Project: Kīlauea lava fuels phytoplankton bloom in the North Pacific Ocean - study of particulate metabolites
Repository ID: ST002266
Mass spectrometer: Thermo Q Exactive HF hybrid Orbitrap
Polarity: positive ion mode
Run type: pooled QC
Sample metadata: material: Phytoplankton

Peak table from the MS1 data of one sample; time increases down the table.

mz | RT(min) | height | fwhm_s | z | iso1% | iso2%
96.0030 | 0.56 | 4.0e5 | 3 | - | - | -
127.0755 | 0.56 | 3.8e5 | 3 | - | - | -
150.0142 | 0.56 | 3.8e5 | 3 | - | - | -
139.1118 | 0.56 | 3.7e5 | 3 | - | - | -
173.0301 | 0.56 | 3.4e5 | 3 | - | - | -
114.0917 | 0.56 | 3.0e5 | 4 | - | - | -
113.0964 | 0.56 | 2.7e5 | 3 | - | - | -
111.0443 | 0.56 | 1.9e5 | 4 | - | - | -
116.0709 | 0.56 | 1.2e5 | 4 | - | - | -
226.0533 | 0.56 | 1.1e5 | 4 | - | - | -
135.0441 | 0.56 | 9.6e4 | 4 | - | - | -
185.1536 | 0.56 | 8.8e4 | 2 | - | - | -
216.0543 | 0.56 | 8.8e4 | 2 | - | - | -
104.0710 | 0.56 | 6.9e4 | 4 | - | - | -
111.5411 | 0.56 | 6.8e4 | 2 | - | - | -
149.0961 | 0.56 | 6.2e4 | 4 | - | - | -
184.0428 | 0.56 | 5.2e4 | 4 | - | - | -
128.0708 | 0.56 | 5.2e4 | 4 | - | - | -
94.0656 | 0.57 | 4.9e5 | 3 | - | - | -
108.0448 | 0.57 | 4.9e5 | 5 | - | - | -
95.0189 | 0.57 | 4.0e5 | 3 | - | - | -
136.0216 | 0.57 | 3.7e5 | 3 | - | - | -
125.0963 | 0.57 | 3.7e5 | 3 | - | - | -
121.9663 | 0.57 | 3.2e5 | 3 | - | - | -
95.0860 | 0.57 | 2.8e5 | 3 | - | - | -
173.9161 | 0.69 | 6.8e5 | 11 | - | - | -
231.8747 | 0.69 | 6.1e5 | 11 | - | - | -
760.4475 | 0.69 | 6.1e5 | 2 | - | - | -
99.9803 | 0.69 | 5.9e5 | 10 | - | - | -
291.8302 | 0.69 | 5.7e5 | 2 | - | - | -
306.8079 | 0.70 | 6.7e5 | 4 | - | - | -
650.5659 | 0.70 | 6.3e5 | 3 | - | - | -
532.6502 | 0.70 | 6.2e5 | 4 | - | - | -
436.7039 | 0.70 | 6.1e5 | 3 | - | - | -
690.5284 | 0.70 | 6.0e5 | 3 | - | - | -
169.9644 | 0.70 | 5.7e5 | 3 | - | - | -
320.7875 | 0.70 | 5.3e5 | 6 | - | - | -
572.6118 | 0.70 | 5.3e5 | 2 | - | - | -
227.9228 | 0.70 | 5.1e5 | 4 | - | - | -
482.6802 | 0.70 | 4.8e5 | 3 | - | - | -
225.9258 | 0.70 | 4.8e5 | 5 | - | - | -
512.6538 | 0.70 | 4.6e5 | 5 | - | - | -
454.6991 | 0.70 | 4.2e5 | 3 | - | - | -
185.0234 | 0.70 | 3.8e5 | 11 | - | - | -
742.5447 | 0.71 | 6.8e5 | 2 | - | - | -
606.6281 | 0.71 | 6.8e5 | 3 | - | - | -
270.8610 | 0.71 | 5.6e5 | 2 | - | - | -
202.8740 | 0.71 | 4.9e5 | 5 | - | - | -
260.8329 | 0.71 | 4.2e5 | 4 | - | - | -
185.9778 | 0.71 | 3.1e5 | 3 | - | - | -
348.8247 | 0.71 | 6.8e5 | 3 | - | - | -
245.0783 | 0.71 | 6.3e5 | 7 | - | - | -
232.9076 | 0.71 | 6.2e5 | 4 | - | - | -
210.9057 | 0.71 | 6.2e5 | 3 | - | - | -
350.8220 | 0.71 | 4.6e5 | 5 | - | - | -
165.0886 | 0.71 | 4.5e5 | 5 | - | - | -
292.8631 | 0.71 | 4.3e5 | 3 | - | - | -
298.8795 | 0.71 | 3.4e5 | 7 | - | - | -
136.0470 | 0.72 | 5.5e5 | 2 | - | - | -
111.0098 | 0.72 | 5.0e5 | 15 | - | - | -
252.1441 | 0.72 | 4.7e5 | 3 | - | - | -
273.9159 | 0.72 | 3.9e5 | 6 | - | - | -
116.1072 | 0.72 | 3.8e5 | 7 | - | - | -
121.0320 | 0.73 | 4.8e5 | 3 | - | - | -
176.0917 | 0.73 | 4.7e5 | 3 | - | - | -
129.0660 | 0.73 | 4.3e5 | 3 | - | - | -
290.8476 | 0.73 | 4.1e5 | 7 | - | - | -
406.7656 | 0.73 | 3.5e5 | 5 | - | - | -
288.8509 | 0.73 | 3.4e5 | 5 | - | - | -
145.0608 | 0.74 | 6.4e5 | 2 | - | - | -
702.4884 | 0.74 | 6.2e5 | 3 | - | - | -
396.7551 | 0.74 | 6.2e5 | 7 | - | - | -
231.9708 | 0.74 | 5.1e5 | 7 | - | - | -
642.5338 | 0.74 | 4.8e5 | 3 | - | - | -
270.9644 | 0.74 | 4.4e5 | 12 | - | - | -
189.1235 | 0.74 | 4.2e5 | 4 | - | - | -
486.6318 | 0.74 | 4.0e5 | 3 | - | - | -
208.0393 | 0.74 | 3.9e5 | 11 | - | - | -
396.8155 | 0.74 | 3.9e5 | 9 | - | - | -
356.7347 | 0.74 | 3.8e5 | 4 | - | - | -
346.8885 | 0.74 | 3.7e5 | 9 | - | - | -
540.5960 | 0.74 | 3.7e5 | 4 | - | - | -
351.7444 | 0.74 | 3.6e5 | 4 | - | - | -
428.6744 | 0.74 | 3.5e5 | 5 | - | - | -
250.8397 | 0.74 | 3.5e5 | 6 | - | - | -
600.5512 | 0.74 | 3.5e5 | 3 | - | - | -
370.7144 | 0.74 | 3.4e5 | 5 | - | - | -
396.7364 | 0.74 | 3.4e5 | 5 | - | - | -
562.5833 | 0.74 | 3.3e5 | 5 | - | - | -
238.8206 | 0.74 | 3.3e5 | 6 | - | - | -
238.8531 | 0.74 | 3.2e5 | 7 | - | - | -
646.5258 | 0.74 | 3.2e5 | 4 | - | - | -
622.5397 | 0.74 | 3.1e5 | 3 | - | - | -
279.9010 | 0.74 | 3.1e5 | 7 | - | - | -
281.8977 | 0.74 | 2.3e5 | 7 | - | - | -
180.8944 | 0.75 | 6.8e5 | 11 | - | - | -
336.8597 | 0.75 | 6.6e5 | 9 | - | - | -
158.1036 | 0.75 | 6.6e5 | 2 | - | - | -
456.7110 | 0.75 | 6.6e5 | 7 | - | - | -
114.0777 | 0.75 | 5.4e5 | 2 | - | - | -
219.8914 | 0.75 | 5.3e5 | 5 | - | - | -
394.8185 | 0.75 | 5.1e5 | 8 | - | - | -
700.4932 | 0.75 | 4.8e5 | 3 | - | - | -
458.7078 | 0.75 | 4.6e5 | 6 | - | - | -
454.7138 | 0.75 | 4.4e5 | 6 | - | - | -
174.1125 | 0.75 | 4.3e5 | 3 | - | - | -
400.7492 | 0.75 | 4.2e5 | 7 | - | - | -
414.6931 | 0.75 | 4.1e5 | 4 | - | - | -
139.1427 | 0.75 | 3.9e5 | 2 | - | - | -
321.8456 | 0.75 | 3.8e5 | 8 | - | - | -
704.4842 | 0.75 | 3.7e5 | 4 | - | - | -
130.0864 | 0.75 | 3.7e5 | 3 | - | - | -
294.8852 | 0.75 | 3.6e5 | 5 | - | - | -
662.5336 | 0.75 | 3.4e5 | 3 | - | - | -
364.7234 | 0.75 | 3.4e5 | 6 | - | - | -
522.6223 | 0.75 | 3.2e5 | 4 | - | - | -
311.8170 | 0.75 | 3.1e5 | 6 | - | - | -
398.7340 | 0.75 | 3.0e5 | 4 | - | - | -
516.6671 | 0.75 | 3.0e5 | 6 | - | - | -
338.8568 | 0.75 | 2.9e5 | 8 | - | - | -
175.9132 | 0.75 | 2.8e5 | 8 | - | - | -
272.9614 | 0.75 | 2.8e5 | 6 | - | - | -
235.8270 | 0.75 | 2.8e5 | 6 | - | - | -
291.7886 | 0.75 | 2.7e5 | 4 | - | - | -
124.0871 | 0.75 | 2.6e5 | 6 | - | - | -
103.0507 | 0.75 | 2.5e5 | 5 | - | - | -
313.8140 | 0.75 | 2.5e5 | 6 | - | - | -
287.8963 | 0.75 | 2.5e5 | 5 | - | - | -
408.7635 | 0.75 | 2.5e5 | 3 | - | - | -
187.1077 | 0.76 | 6.7e5 | 2 | - | - | -
215.0162 | 0.76 | 6.1e5 | 2 | - | - | -
149.0631 | 0.76 | 5.1e5 | 2 | - | - | -
124.0375 | 0.76 | 5.0e5 | 12 | - | - | -
185.0921 | 0.76 | 3.2e5 | 2 | - | - | -
248.9526 | 0.76 | 3.0e5 | 7 | - | - | -
247.9484 | 0.76 | 2.8e5 | 9 | - | - | -
158.0812 | 0.76 | 2.7e5 | 2 | - | - | -
196.8754 | 0.76 | 2.5e5 | 6 | - | - | -
210.8558 | 0.76 | 2.5e5 | 6 | - | - | -
291.1049 | 0.77 | 6.4e5 | 3 | - | - | -
94.5473 | 0.77 | 5.3e5 | 10 | - | - | -
183.0336 | 0.77 | 4.1e5 | 6 | - | - | -
262.9326 | 0.77 | 3.6e5 | 7 | - | - | -
348.0704 | 0.77 | 3.3e5 | 2 | - | - | -
163.0116 | 0.77 | 2.7e5 | 7 | - | - | -
214.9427 | 0.77 | 2.6e5 | 7 | - | - | -
111.0920 | 0.77 | 2.5e5 | 6 | - | - | -
302.9164 | 0.77 | 2.3e5 | 6 | - | - | -
328.7481 | 0.77 | 2.3e5 | 6 | - | - | -
292.8876 | 0.77 | 2.0e5 | 5 | - | - | -
167.0736 | 0.78 | 5.5e5 | 2 | - | - | -
260.9356 | 0.78 | 5.0e5 | 9 | - | - | -
148.0427 | 0.78 | 4.8e5 | 5 | - | - | -
139.0521 | 0.78 | 2.8e5 | 3 | - | - | -
391.0325 | 0.79 | 3.5e5 | 3 | - | - | -
156.1019 | 0.79 | 2.4e5 | 3 | - | - | -
115.0757 | 0.79 | 1.9e5 | 22 | - | - | -
186.1125 | 0.80 | 5.4e5 | 6 | - | - | -
96.0448 | 0.80 | 4.2e5 | 3 | - | - | -
342.7901 | 0.80 | 3.9e5 | 7 | - | - | -
265.1314 | 0.80 | 3.5e5 | 3 | - | - | -
386.7870 | 0.80 | 3.0e5 | 6 | - | - | -
369.0506 | 0.80 | 2.6e5 | 3 | - | - | -
183.9652 | 0.80 | 1.3e5 | 15 | - | - | -
130.0500 | 0.81 | 5.4e5 | 2 | - | - | -
166.9163 | 0.81 | 4.4e5 | 10 | - | - | -
191.0540 | 0.81 | 3.5e5 | 5 | - | - | -
122.0602 | 0.81 | 3.4e5 | 33 | - | - | -
148.0968 | 0.81 | 3.0e5 | 6 | - | - | -
182.0673 | 0.81 | 3.0e5 | 5 | - | - | -
351.1161 | 0.81 | 2.8e5 | 2 | - | - | -
328.8287 | 0.81 | 2.3e5 | 7 | - | - | -
129.0912 | 0.81 | 2.3e5 | 13 | - | - | -
572.6301 | 0.81 | 1.8e5 | 3 | - | - | -
185.9420 | 0.81 | 1.4e5 | 5 | - | - | -
212.0740 | 0.82 | 6.8e5 | 54 | - | - | -
192.1595 | 0.82 | 3.3e5 | 2 | - | - | -
168.1020 | 0.82 | 2.9e5 | 4 | - | - | -
125.0963 | 0.82 | 2.7e5 | 38 | - | - | -
364.8104 | 0.82 | 2.2e5 | 5 | - | - | -
166.0532 | 0.82 | 1.8e5 | 4 | - | - | -
230.9215 | 0.82 | 1.7e5 | 7 | - | - | -
280.8979 | 0.82 | 1.4e5 | 4 | - | - | -
262.0496 | 0.83 | 3.4e5 | 28 | - | - | -
267.9177 | 0.83 | 3.0e5 | 9 | - | - | -
111.0808 | 0.83 | 2.0e5 | 16 | - | - | -
210.9134 | 0.83 | 1.8e5 | 6 | - | - | -
315.9439 | 0.83 | 1.7e5 | 6 | - | - | -
297.9331 | 0.83 | 1.5e5 | 10 | - | - | -
338.9595 | 0.83 | 1.5e5 | 3 | - | - | -
229.9581 | 0.84 | 5.7e5 | 17 | - | - | -
306.8517 | 0.84 | 3.4e5 | 7 | - | - | -
352.8457 | 0.84 | 2.3e5 | 5 | - | - | -
120.0236 | 0.84 | 2.1e5 | 2 | - | - | -
141.0910 | 0.84 | 2.0e5 | 69 | - | - | -
313.9106 | 0.84 | 1.9e5 | 22 | - | - | -
292.8632 | 0.84 | 1.6e5 | 4 | - | - | -
323.0910 | 0.84 | 1.6e5 | 42 | - | - | -
330.8628 | 0.84 | 1.4e5 | 13 | - | - | -
118.9915 | 0.84 | 1.2e5 | 6 | - | - | -
207.0687 | 0.85 | 4.0e5 | 3 | - | - | -
316.9776 | 0.85 | 2.2e5 | 23 | - | - | -
125.0599 | 0.85 | 1.7e5 | 55 | - | - | -
175.1190 | 0.85 | 1.6e5 | 2 | - | - | -
101.0533 | 0.85 | 1.2e5 | 8 | - | - | -
99.0557 | 0.86 | 4.2e5 | 37 | - | - | -
290.0610 | 0.86 | 2.3e5 | 2 | - | - | -
168.5649 | 0.87 | 4.5e5 | 41 | - | - | -
146.0924 | 0.87 | 4.2e5 | 2 | - | - | -
205.0894 | 0.87 | 4.0e5 | 2 | - | - | -
284.8698 | 0.87 | 3.3e5 | 15 | - | - | -
223.0634 | 0.87 | 1.5e5 | 3 | - | - | -
172.0907 | 0.88 | 5.8e5 | 2 | - | - | -
102.9707 | 0.88 | 5.0e5 | 152 | - | - | -
226.8909 | 0.88 | 2.3e5 | 15 | - | - | -
95.0860 | 0.88 | 2.0e5 | 62 | - | - | -
244.9018 | 0.88 | 1.9e5 | 15 | - | - | -
139.1118 | 0.88 | 1.9e5 | 37 | - | - | -
144.9344 | 0.88 | 1.4e5 | 12 | - | - | -
213.9249 | 0.88 | 1.2e5 | 11 | - | - | -
159.0303 | 0.88 | 1.0e5 | 12 | - | - | -
348.0705 | 0.89 | 3.8e5 | 2 | - | - | -
260.1971 | 0.89 | 3.7e5 | 2 | - | - | -
105.0037 | 0.89 | 3.4e5 | 5 | - | - | -
113.0600 | 0.89 | 2.3e5 | 40 | - | - | -
99.0445 | 0.89 | 2.1e5 | 11 | - | - | -
130.0864 | 0.89 | 2.1e5 | 2 | - | - | -
120.9811 | 0.89 | 1.9e5 | 78 | - | - | -
197.9921 | 0.89 | 1.6e5 | 34 | - | - | -
219.1341 | 0.89 | 1.4e5 | 3 | - | - | -
111.0442 | 0.89 | 1.1e5 | 42 | - | - | -
179.9811 | 0.89 | 9.9e4 | 24 | - | - | -
97.0289 | 0.89 | 9.7e4 | 3 | - | - | -
143.0700 | 0.89 | 8.7e4 | 4 | - | - | -
184.1333 | 0.89 | 6.1e5 | 2 | - | - | -
182.1176 | 0.89 | 6.0e5 | 2 | - | - | -
120.0237 | 0.89 | 4.0e5 | 3 | - | - | -
101.0601 | 0.89 | 3.1e5 | 20 | - | - | -
241.0295 | 0.89 | 1.1e5 | 7 | - | - | -
110.0604 | 0.89 | 9.9e4 | 14 | - | - | -
246.9635 | 0.90 | 5.7e5 | 3 | - | - | -
308.9542 | 0.90 | 5.4e5 | 2 | - | - | -
244.0136 | 0.90 | 5.3e5 | 3 | - | - | -
184.9798 | 0.90 | 5.0e5 | 3 | - | - | -
162.9978 | 0.90 | 4.0e5 | 3 | - | - | -
262.8879 | 0.90 | 3.2e5 | 26 | - | - | -
137.0592 | 0.90 | 3.1e5 | 3 | - | - | -
243.0591 | 0.90 | 3.0e5 | 3 | - | - | -
330.9363 | 0.90 | 2.9e5 | 3 | - | - | -
224.9817 | 0.90 | 2.8e5 | 3 | - | - | -
218.1387 | 0.90 | 2.7e5 | 5 | - | - | -
200.0406 | 0.90 | 2.7e5 | 2 | - | - | -
306.0043 | 0.90 | 2.7e5 | 3 | - | - | -
223.0564 | 0.90 | 2.5e5 | 3 | - | - | -
246.0108 | 0.90 | 2.5e5 | 3 | - | - | -
286.9723 | 0.90 | 2.3e5 | 3 | - | - | -
179.0165 | 0.90 | 2.3e5 | 2 | - | - | -
220.0431 | 0.90 | 2.2e5 | 2 | - | - | -
127.0755 | 0.90 | 2.2e5 | 74 | - | - | -
248.9605 | 0.90 | 1.9e5 | 3 | - | - | -
260.9457 | 0.90 | 1.9e5 | 3 | - | - | -
109.1015 | 0.90 | 1.8e5 | 50 | - | - | -
222.1122 | 0.90 | 1.7e5 | 2 | - | - | -
119.0360 | 0.90 | 1.7e5 | 9 | - | - | -
239.0334 | 0.90 | 1.6e5 | 9 | - | - | -
246.1449 | 0.90 | 1.6e5 | 3 | - | - | -
304.9216 | 0.90 | 1.5e5 | 3 | - | - | -
91.0281 | 0.90 | 1.4e5 | 203 | - | - | -
205.0194 | 0.90 | 1.3e5 | 2 | - | - | -
242.9385 | 0.90 | 1.2e5 | 3 | - | - | -
121.1014 | 0.90 | 9.5e4 | 31 | - | - | -
196.1544 | 0.91 | 6.7e5 | 2 | - | - | -
153.0404 | 0.91 | 6.6e5 | 3 | - | - | -
168.1231 | 0.91 | 5.6e5 | 2 | - | - | -
135.0302 | 0.91 | 3.2e5 | 2 | - | - | -
195.1129 | 0.91 | 3.1e5 | 2 | - | - | -
260.1607 | 0.91 | 2.5e5 | 3 | - | - | -
187.0579 | 0.91 | 2.4e5 | 3 | - | - | -
97.0653 | 0.91 | 2.2e5 | 79 | - | - | -
181.0715 | 0.91 | 1.6e5 | 17 | - | - | -
304.9701 | 0.91 | 1.1e5 | 2 | - | - | -
157.0471 | 0.91 | 9.8e4 | 10 | - | - | -
193.0837 | 0.91 | 8.0e4 | 7 | - | - | -
184.0969 | 0.92 | 4.2e5 | 2 | - | - | -
241.1544 | 0.92 | 2.1e5 | 2 | - | - | -
250.1108 | 0.92 | 1.9e5 | 3 | - | - | -
113.0348 | 0.92 | 1.7e5 | 2 | - | - | -
233.0996 | 0.93 | 5.5e5 | 2 | - | - | -
212.0530 | 0.93 | 3.9e5 | 3 | - | - | -
288.2028 | 0.93 | 2.8e5 | 3 | - | - | -
198.1489 | 0.93 | 1.7e5 | 3 | - | - | -
193.0626 | 0.93 | 8.2e4 | 12 | - | - | -
162.0023 | 0.93 | 7.3e4 | 15 | - | - | -
450.1389 | 0.94 | 2.2e5 | 2 | - | - | -
438.1598 | 0.94 | 1.9e5 | 2 | - | - | -
214.9427 | 0.94 | 1.2e5 | 14 | - | - | -
233.8718 | 0.94 | 1.0e5 | 16 | - | - | -
204.9572 | 0.94 | 1.0e5 | 17 | - | - | -
248.8068 | 0.94 | 9.4e4 | 12 | - | - | -
308.7624 | 0.94 | 9.1e4 | 9 | - | - | -
140.0682 | 0.94 | 8.5e4 | 157 | - | - | -
157.0862 | 0.94 | 8.4e4 | 4 | - | - | -
236.8233 | 0.94 | 8.3e4 | 7 | - | - | -
338.8566 | 0.94 | 7.3e4 | 5 | - | - | -
226.9515 | 0.94 | 6.7e4 | 7 | - | - | -
185.9420 | 0.94 | 6.5e4 | 7 | - | - | -
178.8649 | 0.94 | 5.8e4 | 4 | - | - | -
124.0439 | 0.95 | 5.7e5 | 20 | - | - | -
416.1778 | 0.95 | 5.3e5 | 2 | - | - | -
221.1398 | 0.95 | 2.6e5 | 3 | - | - | -
414.1622 | 0.95 | 2.6e5 | 2 | - | - | -
238.0936 | 0.95 | 1.9e5 | 2 | - | - | -
240.1090 | 0.95 | 8.8e4 | 3 | - | - | -
219.9291 | 0.95 | 8.3e4 | 17 | - | - | -
155.0703 | 0.95 | 8.0e4 | 68 | - | - | -
152.9831 | 0.95 | 7.9e4 | 29 | - | - | -
114.4977 | 0.95 | 7.7e4 | 15 | - | - | -
154.0135 | 0.95 | 7.1e4 | 4 | - | - | -
247.9562 | 0.95 | 7.0e4 | 7 | - | - | -
241.9116 | 0.95 | 6.9e4 | 5 | - | - | -
213.0774 | 0.95 | 6.8e4 | 32 | - | - | -
264.0469 | 0.95 | 6.5e4 | 10 | - | - | -
317.1345 | 0.96 | 4.7e5 | 3 | - | - | -
218.9747 | 0.96 | 4.3e5 | 135 | - | - | -
247.1289 | 0.96 | 2.9e5 | 7 | - | - | -
127.1119 | 0.96 | 9.5e4 | 24 | - | - | -
152.0324 | 0.96 | 9.3e4 | 16 | - | - | -
217.9892 | 0.96 | 8.7e4 | 40 | - | - | -
169.0660 | 0.96 | 7.7e4 | 7 | - | - | -
338.9596 | 0.96 | 7.1e4 | 9 | - | - | -
318.9749 | 0.96 | 7.0e4 | 5 | - | - | -
245.9590 | 0.96 | 6.8e4 | 5 | - | - | -
162.0148 | 0.96 | 6.5e4 | 6 | - | - | -
198.0622 | 0.97 | 5.4e5 | 3 | - | - | -
94.5461 | 0.97 | 4.7e5 | 14 | - | - | -
197.1222 | 0.97 | 2.8e5 | 2 | - | - | -
332.9551 | 0.97 | 1.7e5 | 26 | - | - | -
107.0859 | 0.97 | 1.2e5 | 36 | - | - | -
123.1170 | 0.97 | 9.8e4 | 39 | - | - | -
237.9196 | 0.97 | 9.7e4 | 19 | - | - | -
109.0651 | 0.97 | 9.6e4 | 51 | - | - | -
121.0650 | 0.97 | 9.3e4 | 18 | - | - | -
151.1117 | 0.97 | 8.5e4 | 38 | - | - | -
208.8589 | 0.97 | 8.3e4 | 5 | - | - | -
126.0056 | 0.97 | 7.8e4 | 7 | - | - | -
154.9804 | 0.97 | 7.8e4 | 36 | - | - | -
120.0238 | 0.98 | 6.6e5 | 5 | - | - | -
185.1648 | 0.98 | 4.8e5 | 3 | - | - | -
119.0494 | 0.98 | 3.6e5 | 2 | - | - | -
147.0441 | 0.98 | 3.1e5 | 2 | - | - | -
203.1391 | 0.98 | 2.7e5 | 6 | - | - | -
91.0548 | 0.98 | 2.6e5 | 5 | - | - | -
166.0724 | 0.98 | 2.1e5 | 3 | - | - | -
95.5460 | 0.98 | 8.7e4 | 16 | - | - | -
101.0281 | 0.98 | 5.6e4 | 5 | - | - | -
143.0678 | 0.99 | 5.0e5 | 2 | - | - | -
379.1476 | 0.99 | 2.2e5 | 3 | - | - | -
139.0754 | 0.99 | 2.1e5 | 93 | - | - | -
115.9577 | 0.99 | 1.5e5 | 304 | - | - | -
235.9068 | 0.99 | 1.3e5 | 29 | - | - | -
194.1395 | 0.99 | 1.2e5 | 4 | - | - | -
199.1695 | 0.99 | 1.0e5 | 107 | - | - | -
248.9524 | 0.99 | 8.2e4 | 9 | - | - | -
257.9772 | 0.99 | 7.8e4 | 29 | - | - | -
231.9554 | 0.99 | 6.9e4 | 5 | - | - | -
293.9614 | 0.99 | 6.8e4 | 5 | - | - | -
98.0969 | 0.99 | 6.8e4 | 98 | - | - | -
239.9166 | 0.99 | 6.8e4 | 24 | - | - | -
326.8310 | 0.99 | 6.7e4 | 6 | - | - | -
244.0238 | 1.00 | 3.6e5 | 27 | - | - | -
221.0076 | 1.00 | 3.6e5 | 41 | - | - | -
329.1709 | 1.00 | 1.5e5 | 4 | - | - | -
217.1546 | 1.00 | 1.3e5 | 2 | - | - | -
215.1390 | 1.00 | 8.7e4 | 5 | - | - | -
120.0810 | 1.00 | 8.7e4 | 4 | - | - | -
309.9389 | 1.00 | 8.5e4 | 28 | - | - | -
98.0605 | 1.00 | 7.8e4 | 74 | - | - | -
97.0289 | 1.00 | 6.8e4 | 30 | - | - | -
181.1223 | 1.00 | 6.7e4 | 132 | - | - | -
285.6462 | 1.01 | 2.2e5 | 2 | - | - | -
261.1445 | 1.01 | 1.5e5 | 4 | - | - | -
262.9134 | 1.01 | 8.8e4 | 28 | - | - | -
152.0417 | 1.01 | 8.2e4 | 6 | - | - | -
126.0414 | 1.02 | 9.4e4 | 16 | - | - | -
174.1489 | 1.02 | 7.2e4 | 2 | - | - | -
233.9595 | 1.02 | 7.0e4 | 4 | - | - | -
257.8887 | 1.02 | 7.0e4 | 22 | - | - | -
184.0030 | 1.02 | 4.7e4 | 2 | - | - | -
141.0471 | 1.03 | 5.6e5 | 2 | - | - | -
291.0699 | 1.03 | 4.8e5 | 2 | - | - | -
269.0884 | 1.03 | 3.1e5 | 2 | - | - | -
290.0859 | 1.03 | 2.3e5 | 2 | - | - | -
220.9347 | 1.03 | 8.1e4 | 26 | - | - | -
130.0864 | 1.03 | 7.4e4 | 31 | - | - | -
170.9576 | 1.03 | 7.2e4 | 162 | - | - | -
260.9556 | 1.03 | 6.5e4 | 8 | - | - | -
196.0068 | 1.03 | 6.2e4 | 5 | - | - | -
160.0230 | 1.03 | 5.5e4 | 6 | - | - | -
187.1440 | 1.04 | 9.7e4 | 8 | - | - | -
193.9739 | 1.04 | 9.2e4 | 34 | - | - | -
